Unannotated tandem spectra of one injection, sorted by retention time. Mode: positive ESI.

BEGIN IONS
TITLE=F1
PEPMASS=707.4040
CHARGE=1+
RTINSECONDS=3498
351.3223 100
322.0144 33
333.3022 31
690.4255 28
689.7892 9
184.0040 7
END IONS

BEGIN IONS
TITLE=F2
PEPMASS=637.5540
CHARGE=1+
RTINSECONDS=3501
307.3333 100
619.6472 21
581.3129 6
311.2698 6
305.2927 6
289.2926 5
END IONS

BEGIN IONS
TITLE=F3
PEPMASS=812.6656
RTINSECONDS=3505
184.0735 100
146.9821 30
628.5363 26
752.5291 15
629.5394 14
606.5544 11
753.5323 11
185.0773 8
607.5582 6
627.5324 5
END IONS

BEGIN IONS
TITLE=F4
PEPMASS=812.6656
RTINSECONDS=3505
752.6768 100
753.5233 22
628.6575 19
751.9734 14
184.0267 10
629.6159 5
END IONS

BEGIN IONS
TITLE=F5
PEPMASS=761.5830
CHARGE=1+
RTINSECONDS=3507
184.0338 100
294.3361 45
295.3224 11
185.0278 8
END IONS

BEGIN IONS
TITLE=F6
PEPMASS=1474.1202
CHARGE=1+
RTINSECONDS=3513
605.5400 100
746.4948 50
728.6001 33
997.0292 7
727.8352 5
710.7515 4
END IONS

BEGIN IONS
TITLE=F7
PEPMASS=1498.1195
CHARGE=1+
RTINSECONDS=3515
605.7081 100
746.6095 63
752.7372 54
392.3949 28
1352.0648 14
996.9169 9
735.8029 8
361.3543 8
751.9274 7
776.9016 6
END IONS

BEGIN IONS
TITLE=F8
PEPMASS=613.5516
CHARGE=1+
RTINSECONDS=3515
358.0688 100
357.0685 97
356.0713 81
221.0850 48
149.0452 43
287.0075 42
355.0710 41
286.0106 37
222.0857 35
285.0104 35
END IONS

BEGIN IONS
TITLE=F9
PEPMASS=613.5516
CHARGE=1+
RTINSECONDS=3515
358.0582 100
357.1017 91
356.1358 78
355.1518 35
580.1817 11
269.1680 8
595.8998 7
283.0753 5
374.0961 5
221.0647 5
END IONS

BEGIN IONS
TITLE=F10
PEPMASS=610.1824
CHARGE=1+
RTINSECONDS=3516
355.0705 100
221.0848 29
285.0103 22
281.0518 18
299.0622 14
149.0452 14
400.9851 14
239.0956 11
415.0377 11
266.9994 9
END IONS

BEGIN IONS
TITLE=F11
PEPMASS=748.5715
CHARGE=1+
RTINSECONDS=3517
607.6927 100
184.0685 14
606.7883 13
605.6718 9
END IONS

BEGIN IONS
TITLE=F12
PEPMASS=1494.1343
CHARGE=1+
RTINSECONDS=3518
606.6573 100
605.6565 69
747.6870 55
607.6630 49
746.6309 41
748.6804 31
END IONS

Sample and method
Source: Homo sapiens
Mass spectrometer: LTQ Orbitrap Velos
Preparation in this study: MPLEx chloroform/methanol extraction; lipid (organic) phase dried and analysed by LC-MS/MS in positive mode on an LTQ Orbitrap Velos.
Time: 7 hours
Method: lipidomics, positive mode
Treatment: icMERS-CoV infection
Material: Calu-3 2B4 cells
Dataset: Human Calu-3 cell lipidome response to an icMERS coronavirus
